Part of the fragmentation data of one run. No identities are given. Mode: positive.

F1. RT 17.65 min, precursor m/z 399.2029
M/Z,norm. int.
129.9915,81
152.1236,100
172.1173,78
232.0970,76
262.1166,66
301.1368,70
312.1292,71
317.3047,59
381.3539,70
388.0490,64
391.3181,81
396.1086,64
396.3622,78
397.2820,68
397.3267,58
397.3654,66

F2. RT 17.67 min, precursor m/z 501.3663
M/Z,norm. int.
122.0966,24
179.1384,25
226.9489,100
232.1270,30
255.1003,27
265.9598,26
276.9800,25
284.0739,29
399.2080,37
427.4322,33
436.3543,28
441.2966,41
443.3403,37
450.9220,26
461.2724,26
498.2882,29
498.3371,29
499.3256,25

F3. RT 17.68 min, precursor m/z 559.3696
M/Z,norm. int.
158.9569,37
218.9139,48
286.1442,39
349.2166,58
349.8417,36
362.9057,35
379.1411,35
387.0063,36
398.8541,35
399.1960,42
403.8184,36
425.3197,42
446.8148,40
481.6701,35
513.3726,35
548.4062,37
557.0819,39
557.3575,100

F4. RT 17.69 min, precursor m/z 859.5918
M/Z,norm. int.
145.1091,7
200.9522,7
265.9657,8
315.1673,7
362.9287,7
381.3223,7
399.2244,8
425.0693,7
437.1904,7
438.2565,8
439.3071,6
441.2948,100
442.2968,38
443.3128,6
462.0294,7
623.2214,7
855.5271,7
859.5897,7

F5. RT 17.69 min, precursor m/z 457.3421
M/Z,norm. int.
103.0723,5
139.1249,4
156.9952,4
158.9616,5
159.1172,4
202.0473,3
210.7541,4
214.0668,4
326.2373,4
335.7717,4
348.1603,5
389.1542,3
419.6649,4
446.1830,5
452.7065,3
455.1406,3
455.3113,7
457.3481,100

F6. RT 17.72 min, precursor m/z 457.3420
M/Z,norm. int.
158.0747,4
159.8136,5
194.0510,4
283.2558,4
321.7192,4
333.1912,4
353.2786,6
360.1617,4
368.9287,6
387.2175,4
414.0737,4
414.2843,4
416.1175,4
422.2750,4
437.3400,4
441.1945,4
455.2723,12
457.3477,100

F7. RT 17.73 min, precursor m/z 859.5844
M/Z,norm. int.
177.1088,9
184.0708,11
197.9859,11
214.7549,10
216.9217,10
226.9463,15
229.1645,10
299.0089,9
328.0738,9
400.8996,9
441.2927,100
442.3008,37
443.2991,14
606.5442,12
625.9120,9
655.2541,9
744.9100,9
777.1226,11

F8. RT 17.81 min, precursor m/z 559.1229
M/Z,norm. int.
135.8622,5
226.9484,4
280.9988,4
285.9315,4
310.8881,4
359.2099,4
385.0971,4
389.1738,4
403.3138,4
406.6583,4
412.8954,4
467.2197,4
518.3271,4
539.3602,4
555.8694,4
556.8600,4
557.3540,4
559.1295,100

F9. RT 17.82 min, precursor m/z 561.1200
M/Z,norm. int.
559.1272,100
559.3820,34
561.1274,46

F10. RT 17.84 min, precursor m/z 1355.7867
M/Z,norm. int.
68.0319,92
212.1173,96
226.9491,92
242.9144,87
265.9716,85
266.0295,92
303.0179,96
363.2541,75
395.8896,94
422.2051,100
470.2666,75
560.3556,100
566.8669,75
566.9191,90
839.6833,98
1152.6267,90
1219.0292,75
1350.0234,85

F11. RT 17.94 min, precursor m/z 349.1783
M/Z,norm. int.
68.0780,9
90.9134,5
121.0981,6
234.0722,6
241.0388,6
274.8446,7
286.1783,5
309.9108,8
327.3862,5
347.1669,5
349.1823,100

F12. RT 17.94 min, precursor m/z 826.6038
M/Z,norm. int.
178.1159,11
192.1325,13
220.1655,14
221.1745,34
236.1614,16
248.1658,17
249.1684,8
250.1766,51
266.1698,22
281.1532,8
362.3082,27
406.2894,16
408.3089,100
409.3107,59
410.3160,9
441.2931,30
443.3134,11
797.2161,9

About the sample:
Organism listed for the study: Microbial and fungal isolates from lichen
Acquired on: maXis
Material: agar culture extract
Project: Lichen isolates
